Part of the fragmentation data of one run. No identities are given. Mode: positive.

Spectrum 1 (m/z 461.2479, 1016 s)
235.1340	6%
217.1262	8%
202.0962	5%
189.0574	5%
187.1551	6%
181.1237	24%
179.0691	9%
163.0791	28%
135.1119	9%
125.0576	28%
85.0614	8%
84.0516	9%
83.0486	100%
81.0740	7%

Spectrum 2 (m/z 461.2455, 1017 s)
263.1260	4%
245.1238	6%
235.1368	4%
207.0695	4%
199.1346	4%
182.1333	3%
181.1222	13%
179.0719	4%
163.0800	11%
135.1178	10%
125.0585	36%
84.0539	7%
83.0481	100%
79.0534	5%

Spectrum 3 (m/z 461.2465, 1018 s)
263.1244	5%
217.1230	3%
207.0655	3%
199.1338	5%
182.1201	4%
181.1226	16%
179.0700	6%
164.0737	3%
163.0753	11%
161.0587	4%
135.1164	5%
125.0605	19%
84.0521	6%
83.0487	100%

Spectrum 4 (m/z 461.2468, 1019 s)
263.1212	3%
235.1300	2%
207.0661	5%
199.1297	4%
182.1203	2%
181.1224	13%
179.0699	4%
163.1138	2%
163.0741	11%
161.0574	4%
135.1164	8%
125.0596	21%
84.0529	7%
83.0490	100%

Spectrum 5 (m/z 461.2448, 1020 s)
263.1308	5%
245.1595	5%
245.1170	7%
217.1264	3%
207.0652	7%
199.1307	3%
181.1209	18%
179.0722	4%
163.0749	16%
135.1170	7%
125.0589	27%
85.0606	3%
84.0541	6%
83.0487	100%

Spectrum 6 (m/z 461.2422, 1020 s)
207.0610	7%
199.1378	7%
189.0576	4%
182.1226	5%
181.1232	23%
179.0664	4%
165.0515	4%
163.0733	16%
145.1019	3%
135.1150	12%
125.0600	17%
84.0506	7%
83.0488	100%
81.0688	4%

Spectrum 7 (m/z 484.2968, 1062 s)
394.2020	10%
393.2002	17%
375.1933	8%
331.1468	7%
311.1715	8%
295.1277	12%
293.1545	12%
283.1647	7%
275.0891	12%
265.1662	9%
257.0793	16%
163.0709	9%
135.0596	7%
83.0488	100%

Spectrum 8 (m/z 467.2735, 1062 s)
393.2045	12%
375.1907	11%
331.1458	11%
295.1317	20%
293.1571	10%
291.1447	7%
275.0953	8%
267.1415	9%
265.1548	8%
258.0865	10%
257.0847	31%
247.1475	9%
229.0823	19%
83.0491	100%

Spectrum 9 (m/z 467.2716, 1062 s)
393.2038	18%
375.1949	16%
347.2033	8%
329.1831	10%
313.1455	7%
309.1524	10%
295.1288	21%
293.1562	23%
267.1305	8%
265.1562	9%
257.0793	46%
239.0706	8%
229.0868	28%
83.0487	100%

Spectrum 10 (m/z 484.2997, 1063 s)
394.2064	9%
393.2084	34%
375.1973	13%
347.2014	9%
313.1515	8%
309.1404	9%
295.1328	19%
293.1511	15%
275.0901	11%
265.1541	17%
257.0809	29%
229.0892	14%
84.0516	10%
83.0481	100%

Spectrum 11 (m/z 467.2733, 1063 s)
393.2117	11%
375.1921	11%
347.1992	9%
309.1483	9%
295.1322	18%
293.1508	15%
291.1392	12%
267.1380	10%
265.1628	8%
258.0829	6%
257.0809	42%
229.0866	18%
84.0510	6%
83.0491	100%

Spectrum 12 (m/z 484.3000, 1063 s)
394.2069	9%
393.2026	40%
375.2018	13%
331.1542	10%
313.1552	8%
309.1602	9%
295.1364	25%
293.1508	16%
291.1408	12%
275.1376	7%
275.0889	11%
257.0822	39%
229.0891	8%
83.0488	100%

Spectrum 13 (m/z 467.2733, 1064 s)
393.2080	15%
375.1911	12%
347.1977	9%
331.1586	8%
329.1894	11%
309.1511	9%
295.1300	24%
293.1522	15%
291.1367	9%
267.1353	8%
265.1548	9%
257.0810	45%
229.0853	17%
83.0489	100%

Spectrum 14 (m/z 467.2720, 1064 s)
393.2046	15%
375.1903	7%
347.1963	9%
309.1469	11%
295.1317	24%
293.1531	10%
291.1413	7%
275.0915	7%
267.1371	10%
265.1620	12%
257.0818	39%
229.0873	17%
213.0881	8%
83.0487	100%

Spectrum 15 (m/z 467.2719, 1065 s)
393.2052	10%
375.1967	10%
347.2021	6%
331.1567	6%
329.1880	7%
309.1474	8%
295.1354	19%
293.1543	12%
275.0913	6%
265.1583	11%
258.0850	6%
257.0808	36%
229.0840	18%
83.0486	100%

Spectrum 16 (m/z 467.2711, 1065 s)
393.2033	18%
375.1920	13%
329.1838	6%
309.1571	7%
295.1351	26%
293.1511	19%
275.0883	10%
265.1548	11%
263.1454	8%
258.0831	9%
257.0813	32%
229.0867	19%
84.0506	7%
83.0488	100%

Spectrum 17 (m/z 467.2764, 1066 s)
393.2067	8%
375.1984	10%
329.1903	10%
309.1514	10%
295.1317	25%
293.1542	15%
291.1415	8%
267.1378	8%
265.1540	11%
258.0800	8%
257.0803	38%
229.0852	17%
121.1017	9%
83.0485	100%

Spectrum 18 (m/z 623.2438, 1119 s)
623.2484	100%
606.2404	16%
605.2410	43%
574.1939	5%
545.2224	10%
220.1407	6%
83.0474	7%

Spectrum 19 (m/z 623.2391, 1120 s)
606.2477	65%
605.2819	75%
605.2228	100%
563.2928	24%
545.3597	18%
545.2108	19%
257.0942	18%

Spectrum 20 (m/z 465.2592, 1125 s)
363.1952	11%
345.1924	13%
329.1447	15%
311.1278	16%
307.1319	49%
293.1182	16%
273.0727	13%
255.0677	50%
229.0877	11%
227.0682	21%
175.0040	9%
137.1332	21%
135.1143	12%
83.0495	100%

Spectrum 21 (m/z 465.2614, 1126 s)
429.2458	13%
373.1851	12%
363.1963	13%
329.1355	16%
311.1239	16%
308.1377	12%
307.1341	19%
283.1311	12%
265.1183	13%
256.0615	12%
255.0630	57%
137.1339	19%
83.0490	100%
81.0705	13%

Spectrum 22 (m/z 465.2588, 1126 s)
363.2011	12%
345.1748	14%
329.1342	12%
311.1328	20%
307.1342	26%
293.1152	16%
273.0717	12%
256.0713	17%
255.0645	53%
229.0936	12%
227.0734	12%
138.1318	13%
83.0487	100%
81.0708	14%

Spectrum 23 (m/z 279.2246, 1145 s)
199.1035	7%
123.1196	16%
121.1051	8%
110.1046	9%
109.1000	50%
96.0870	9%
95.0849	82%
93.0675	8%
83.0862	14%
83.0469	7%
81.0685	85%
79.0530	13%
69.0684	29%
67.0533	100%

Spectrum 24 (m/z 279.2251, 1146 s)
137.1352	10%
123.1177	22%
121.1065	12%
110.1038	8%
109.1006	61%
107.0805	8%
96.0889	11%
95.0848	80%
93.0691	10%
91.0537	9%
82.0719	15%
81.0685	100%
69.0733	7%
67.0556	76%

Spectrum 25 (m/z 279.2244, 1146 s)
135.1192	10%
133.1035	7%
123.1188	20%
109.1004	57%
107.0826	8%
96.0864	8%
95.0853	92%
85.0676	5%
83.0872	7%
81.0698	100%
79.0528	10%
69.0704	7%
68.0578	5%
67.0536	74%

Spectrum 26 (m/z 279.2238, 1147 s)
123.1194	17%
110.1033	7%
109.1011	45%
107.0862	10%
96.0878	9%
95.0859	66%
93.0709	9%
91.0564	6%
83.0859	9%
82.0720	7%
81.0693	100%
79.0563	6%
69.0688	11%
67.0539	71%

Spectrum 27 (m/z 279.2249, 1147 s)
137.1293	5%
123.1154	21%
121.0991	13%
109.0995	54%
107.0863	7%
105.0677	8%
96.0866	7%
95.0864	78%
93.0716	12%
83.0845	14%
82.0745	7%
81.0691	100%
79.0552	13%
67.0538	82%

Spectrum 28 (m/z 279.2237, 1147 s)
137.1302	8%
123.1168	20%
110.1027	8%
109.1003	58%
107.0851	8%
97.0980	5%
96.0904	11%
95.0854	84%
93.0664	8%
83.0847	8%
81.0693	100%
79.0536	11%
69.0692	7%
67.0537	84%

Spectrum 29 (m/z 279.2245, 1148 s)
135.1176	7%
123.1163	19%
121.1007	7%
109.0999	44%
107.0845	10%
96.0860	6%
95.0848	82%
93.0702	10%
83.0851	7%
82.0710	6%
81.0696	100%
79.0537	11%
69.0681	9%
67.0542	81%

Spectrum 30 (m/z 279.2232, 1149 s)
135.1146	7%
123.1171	20%
109.1005	59%
107.0871	8%
105.0680	8%
96.0893	10%
95.0849	77%
93.0719	11%
83.0856	9%
81.0696	100%
79.0526	15%
69.0711	7%
67.0537	96%
65.0392	12%

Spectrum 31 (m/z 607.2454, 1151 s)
607.2526	100%
547.2186	6%
194.1935	4%

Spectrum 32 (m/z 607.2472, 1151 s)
607.2517	100%
547.2374	4%
446.1949	4%

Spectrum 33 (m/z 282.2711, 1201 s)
135.1146	37%
121.1008	36%
114.0912	32%
111.1173	31%
111.0800	37%
100.0766	27%
97.1002	96%
97.0641	27%
95.0862	42%
86.0592	32%
83.0852	99%
81.0700	38%
71.0830	41%
69.0684	100%

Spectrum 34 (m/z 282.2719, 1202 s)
121.0987	23%
114.0901	24%
111.1190	18%
111.0814	26%
100.0755	39%
97.1007	55%
97.0639	25%
95.0857	40%
93.0689	28%
86.0597	20%
83.0851	100%
81.0697	47%
71.0857	31%
69.0691	91%

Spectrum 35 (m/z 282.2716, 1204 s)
135.1164	28%
121.1012	23%
114.0917	21%
111.1159	25%
111.0800	20%
100.0756	38%
97.1020	65%
97.0658	34%
95.0861	24%
93.0706	23%
83.0857	86%
81.0703	25%
71.0854	38%
69.0695	100%

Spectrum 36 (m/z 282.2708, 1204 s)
135.1166	20%
121.1010	26%
114.0912	31%
109.1005	21%
107.0846	29%
100.0741	41%
97.1019	66%
95.0863	47%
93.0694	23%
85.1006	22%
83.0852	100%
81.0698	35%
71.0848	37%
69.0697	79%

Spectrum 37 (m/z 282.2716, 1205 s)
135.1172	19%
121.1005	19%
114.0937	21%
111.1153	24%
107.0854	19%
100.0759	26%
97.1013	60%
97.0639	21%
93.0690	21%
85.0996	22%
83.0847	100%
81.0699	31%
71.0856	26%
69.0691	100%

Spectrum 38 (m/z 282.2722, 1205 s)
135.1178	22%
114.0907	40%
111.1159	19%
111.0807	30%
107.0860	23%
100.0761	43%
97.1011	83%
95.0841	33%
85.0999	20%
83.0850	100%
81.0696	28%
71.0850	30%
69.0694	90%
67.0537	26%

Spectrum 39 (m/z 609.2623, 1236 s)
609.2659	100%
592.2604	6%
591.2594	13%
412.3692	2%

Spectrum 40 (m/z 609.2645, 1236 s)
609.2682	100%
592.2627	5%
591.2596	13%
559.2440	2%
532.2357	2%
189.1251	2%

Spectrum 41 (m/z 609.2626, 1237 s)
609.2672	100%
593.2905	1%
592.4548	1%
592.2513	6%
591.2614	12%
559.2396	2%
532.2300	1%
531.2380	3%
462.2311	1%
460.2572	1%

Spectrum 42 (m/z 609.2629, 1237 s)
609.2700	100%
593.2651	1%
592.2803	4%
591.2532	12%
579.2446	1%
559.2382	1%
549.2360	1%
532.2415	1%
531.2390	2%
517.2294	1%
492.8531	1%
181.1178	1%

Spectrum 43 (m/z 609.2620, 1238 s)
609.2698	100%
593.2678	1%
592.2645	5%
591.4239	1%
591.2573	11%
577.2366	1%
559.2387	1%
550.2581	1%
531.2471	1%

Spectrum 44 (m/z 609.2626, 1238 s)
609.2698	100%
593.2604	1%
592.2557	4%
591.2580	11%
577.2531	1%
560.2320	1%
559.3099	1%
559.2296	1%
532.2311	1%
531.2375	2%

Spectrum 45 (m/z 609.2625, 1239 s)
609.2692	100%
593.2768	1%
592.2599	4%
591.2598	11%
577.2404	1%
559.2305	1%
551.2645	1%
550.2497	1%
532.2263	1%
531.2400	1%

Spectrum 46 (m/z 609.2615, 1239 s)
609.2692	100%
593.2643	1%
592.2656	4%
591.2578	11%
577.2445	1%
559.2268	1%
549.2455	1%
531.2439	1%

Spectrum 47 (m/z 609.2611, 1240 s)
593.2558	9%
592.2632	33%
591.2579	100%
559.2329	10%
531.2338	11%

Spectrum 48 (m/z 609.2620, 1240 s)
609.2696	100%
593.2688	1%
592.2650	4%
591.2568	10%
577.2453	1%
559.2387	1%
550.2530	1%
531.2352	2%

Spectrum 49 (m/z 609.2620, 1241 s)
609.2697	100%
593.2598	1%
592.2639	4%
591.2582	10%
559.2366	1%
531.2410	1%

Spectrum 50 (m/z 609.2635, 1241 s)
609.2688	100%
593.2595	1%
592.2621	4%
591.2570	12%
559.2348	1%
531.2353	1%

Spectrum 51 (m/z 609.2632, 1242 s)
609.2692	100%
593.2599	1%
592.2611	4%
591.2579	11%
559.2379	1%
550.2568	1%
531.2385	1%

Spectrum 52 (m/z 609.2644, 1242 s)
609.2697	100%
593.2648	1%
592.2678	3%
591.2577	11%
559.2244	1%
550.2548	1%
531.2387	1%

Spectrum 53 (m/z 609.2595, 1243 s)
593.2576	6%
592.2665	32%
591.2573	100%
577.2462	4%
559.2277	7%
550.2481	5%
532.2453	4%
531.2374	11%

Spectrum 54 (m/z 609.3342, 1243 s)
593.2742	6%
592.2624	38%
591.2558	100%
559.2454	9%
550.2576	5%
549.2415	5%
532.2370	5%
531.2336	13%

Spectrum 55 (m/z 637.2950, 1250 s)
582.2422	34%
581.3323	34%
581.2476	100%
525.1879	18%
483.3010	14%
393.0855	14%
337.0281	19%

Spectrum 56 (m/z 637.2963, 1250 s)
583.3168	6%
583.2235	6%
582.2533	37%
581.2441	100%
525.1873	10%
393.0877	6%
337.0027	7%

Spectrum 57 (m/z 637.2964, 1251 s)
637.3033	100%
583.3115	5%
583.2392	6%
582.2422	26%
581.4327	6%
581.2438	77%
526.1721	5%
525.1932	5%
393.0816	11%

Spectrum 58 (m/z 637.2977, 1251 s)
637.3030	100%
583.2418	5%
582.3311	9%
582.2474	17%
581.2440	70%
525.4333	4%
525.2396	4%
525.1670	5%
393.0846	5%

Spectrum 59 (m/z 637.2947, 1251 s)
637.3036	100%
583.2681	6%
582.2586	19%
581.2399	84%
526.2424	5%
525.1691	9%
394.1057	5%
393.1013	9%
229.1960	5%
195.0850	5%

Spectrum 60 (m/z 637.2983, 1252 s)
637.3007	100%
583.2333	6%
582.2368	25%
581.2435	91%
525.1929	14%
414.1588	6%
393.1454	6%
393.0914	8%

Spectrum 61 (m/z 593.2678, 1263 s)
593.2752	100%
591.2618	10%

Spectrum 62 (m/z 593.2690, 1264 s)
593.2736	100%
591.2709	2%
533.2609	2%
418.2257	2%

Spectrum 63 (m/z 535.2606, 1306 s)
535.2754	100%

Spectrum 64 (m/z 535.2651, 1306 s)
535.2681	100%
367.2549	5%

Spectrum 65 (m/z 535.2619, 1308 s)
535.6105	4%
535.4954	3%
535.2662	100%

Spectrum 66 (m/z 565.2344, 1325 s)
565.2376	100%
503.2370	6%
342.3754	4%

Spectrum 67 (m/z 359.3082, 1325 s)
341.2996	26%
267.2670	22%
123.1170	30%
111.1174	20%
109.1020	51%
99.1153	26%
97.1004	48%
95.0856	89%
85.1005	100%
83.0871	36%
81.0698	44%
71.0860	95%
69.0694	27%
67.0545	24%

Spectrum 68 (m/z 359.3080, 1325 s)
341.3086	12%
267.2722	21%
137.1359	12%
123.1174	15%
111.1175	36%
109.1007	49%
99.1149	18%
97.0992	38%
95.0857	84%
85.1007	75%
83.0838	23%
81.0685	47%
71.0853	100%
67.0528	16%

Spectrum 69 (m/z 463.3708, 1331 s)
446.3629	16%
445.3635	30%
427.3570	13%
417.3956	12%
403.3581	30%
179.0738	19%
177.0904	100%
167.0713	19%
165.0529	14%
139.0758	30%
125.0576	12%
111.1230	14%
97.1032	20%
85.1051	16%

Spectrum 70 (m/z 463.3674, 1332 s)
446.3654	15%
445.3669	28%
417.3641	14%
403.3510	19%
179.0800	8%
178.0988	13%
177.0898	100%
165.0541	12%
139.0760	30%
137.0589	12%
111.1202	12%
81.0715	9%
71.0860	11%
69.0663	8%

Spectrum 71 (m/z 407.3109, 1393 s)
247.2259	6%
179.1052	100%
161.0952	17%
137.0603	6%
136.1161	6%
135.1138	7%
133.0995	21%
125.1267	6%
121.0663	11%
107.0831	21%
93.0700	8%
84.0912	6%

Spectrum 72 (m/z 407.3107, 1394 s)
180.1149	9%
179.1068	100%
162.0983	5%
161.0976	21%
151.1093	6%
137.1053	5%
135.1160	12%
134.1146	7%
133.1006	26%
107.0858	24%
95.0508	11%
93.0670	6%

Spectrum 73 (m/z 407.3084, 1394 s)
197.1072	6%
181.1096	4%
180.1066	10%
179.1042	100%
161.0959	35%
135.1146	25%
133.1009	23%
121.0668	8%
109.0993	6%
107.0839	24%
93.0706	8%

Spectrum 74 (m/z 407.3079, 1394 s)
229.2231	6%
198.1205	4%
197.1403	4%
197.1126	4%
180.1124	6%
179.1054	100%
161.0969	23%
135.1139	15%
133.1009	18%
123.1143	4%
121.0644	5%
107.0843	16%
93.0695	11%
58.0686	4%

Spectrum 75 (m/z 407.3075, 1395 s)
197.1169	10%
180.1907	4%
180.1106	15%
179.1068	100%
161.0959	32%
137.1022	4%
135.1224	11%
133.1004	19%
121.0623	11%
107.0845	20%
105.0685	7%
95.0497	6%
93.0700	10%
91.0498	5%

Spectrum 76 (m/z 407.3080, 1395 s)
197.1146	5%
180.1099	12%
179.1060	100%
161.0964	34%
152.1185	3%
137.0585	3%
136.1200	3%
135.1161	14%
133.1004	23%
121.0642	5%
119.1113	4%
108.0881	3%
107.0848	20%
93.0675	5%

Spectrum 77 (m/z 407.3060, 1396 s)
229.2145	3%
197.1215	6%
180.1091	11%
179.1062	100%
162.0947	7%
161.0965	28%
151.1145	7%
135.1169	15%
133.1018	22%
121.0632	7%
109.1020	3%
107.0834	15%
93.0687	11%
77.0369	3%

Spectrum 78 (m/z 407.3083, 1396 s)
197.1152	6%
180.1102	11%
179.1068	100%
162.0998	5%
161.0952	20%
137.0923	7%
136.1035	3%
135.1190	14%
133.1006	21%
121.0605	5%
108.0849	3%
107.0868	16%
93.0675	7%
91.0498	3%

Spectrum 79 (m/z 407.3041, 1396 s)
188.0375	4%
180.1095	19%
179.1066	100%
162.0985	4%
161.0940	19%
137.0603	5%
135.1151	11%
134.1172	3%
133.1001	14%
121.0658	4%
107.0833	19%
95.0894	3%
93.0686	9%
91.0504	4%

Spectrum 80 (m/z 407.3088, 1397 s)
197.1186	5%
180.1109	17%
179.1085	100%
162.0971	9%
161.0961	24%
137.0562	9%
135.1197	10%
133.1026	22%
123.0645	5%
107.0847	28%
105.0695	5%
95.0485	7%
93.0707	10%
91.0529	7%

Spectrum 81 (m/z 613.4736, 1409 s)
613.4789	100%
595.4709	9%
539.4541	5%
387.2993	6%
337.2703	7%
335.2523	18%
333.2351	8%
259.2040	5%
187.1878	5%
171.1088	5%
165.1745	5%
147.1163	10%
109.1007	7%
67.0569	7%

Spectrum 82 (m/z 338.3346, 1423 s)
128.1053	20%
125.0966	19%
114.0900	46%
111.1176	39%
111.0804	19%
109.1016	19%
100.0759	44%
97.1014	72%
97.0633	23%
95.0846	28%
83.0850	100%
81.0703	28%
71.0854	37%
69.0696	67%

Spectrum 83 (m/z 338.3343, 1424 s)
135.1160	25%
121.1006	29%
114.0913	35%
111.1165	45%
109.1012	29%
100.0758	31%
97.1018	69%
95.0860	35%
93.0681	32%
85.1000	28%
83.0849	100%
81.0685	41%
71.0840	35%
69.0692	50%

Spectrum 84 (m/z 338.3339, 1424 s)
135.1166	38%
121.0996	28%
114.0923	32%
111.1190	27%
111.0799	28%
109.1004	34%
100.0744	36%
97.1020	80%
97.0644	26%
95.0871	51%
83.0842	100%
81.0697	31%
71.0851	45%
69.0700	74%

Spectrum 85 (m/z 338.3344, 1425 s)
135.1158	36%
121.1007	28%
114.0923	29%
111.1158	42%
111.0808	32%
109.1018	33%
100.0754	24%
97.1012	84%
95.0854	43%
85.1004	33%
83.0842	100%
81.0698	38%
71.0850	36%
69.0693	62%

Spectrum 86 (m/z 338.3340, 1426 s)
135.1181	34%
121.1000	27%
114.0913	30%
111.1173	29%
109.1009	32%
100.0762	33%
97.1010	83%
97.0635	35%
95.0846	36%
85.1011	34%
83.0855	100%
81.0696	33%
71.0847	28%
69.0687	75%

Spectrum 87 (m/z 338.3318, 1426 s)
125.0978	33%
121.1010	32%
114.0917	44%
111.1161	35%
111.0824	30%
109.0992	30%
100.0747	31%
97.1014	59%
97.0651	29%
95.0870	42%
83.0845	98%
81.0685	29%
71.0857	30%
69.0695	100%

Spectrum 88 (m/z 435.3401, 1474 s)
376.2508	5%
180.1091	11%
179.1065	100%
161.0996	18%
139.1011	7%
135.1130	14%
134.1035	7%
133.1004	15%
121.0714	5%
119.0951	5%
107.0855	12%

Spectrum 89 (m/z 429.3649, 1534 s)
219.1388	5%
205.1260	10%
191.1059	18%
177.0908	18%
175.1072	5%
166.0950	15%
165.0904	100%
163.1096	17%
149.0938	5%
135.0754	5%
109.1001	8%
95.0871	4%
85.1023	13%
71.0849	8%

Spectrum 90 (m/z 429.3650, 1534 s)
429.3680	27%
233.1553	6%
219.1384	11%
205.1214	16%
191.1082	18%
177.0897	15%
166.0938	12%
165.0913	100%
163.1082	15%
149.0967	8%
109.1025	8%
95.0837	7%
85.1004	7%
71.0845	15%

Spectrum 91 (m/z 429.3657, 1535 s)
275.1940	5%
219.1340	6%
205.1226	14%
191.1057	15%
177.0879	11%
175.1060	5%
166.0937	13%
165.0911	100%
163.1105	14%
149.0963	10%
123.1110	5%
95.0844	6%
85.0978	8%
71.0869	9%

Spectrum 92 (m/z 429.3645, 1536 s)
233.1503	7%
219.1429	9%
205.1225	14%
191.1062	14%
177.1239	4%
177.0889	11%
166.0941	14%
165.0901	100%
163.1128	12%
149.0980	7%
109.1016	4%
95.0856	4%
85.0991	5%
71.0842	7%

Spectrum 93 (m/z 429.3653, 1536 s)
275.1997	4%
261.1807	3%
219.1381	8%
205.1219	11%
191.1057	12%
177.0923	9%
175.1182	4%
166.0928	13%
165.0903	100%
163.1093	12%
149.0941	6%
95.0871	3%
85.1046	3%
71.0854	9%

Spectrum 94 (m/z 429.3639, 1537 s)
401.3489	5%
219.1376	8%
205.1236	15%
191.1070	17%
177.0934	12%
166.0910	12%
165.0908	100%
163.1105	8%
137.1285	4%
123.1138	6%
85.1048	5%
83.0834	4%
71.0849	10%
69.0691	4%

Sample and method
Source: Eremophila latrobei
Mass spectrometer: micrOTOF-Q II
Run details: phylogenetic clade: h10; setting: eremean; material: leaf extract
Data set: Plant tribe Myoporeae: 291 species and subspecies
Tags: Eremophila, Scrophulariaceae, Myoporeae, diterpenoid, serrulatane, viscidane
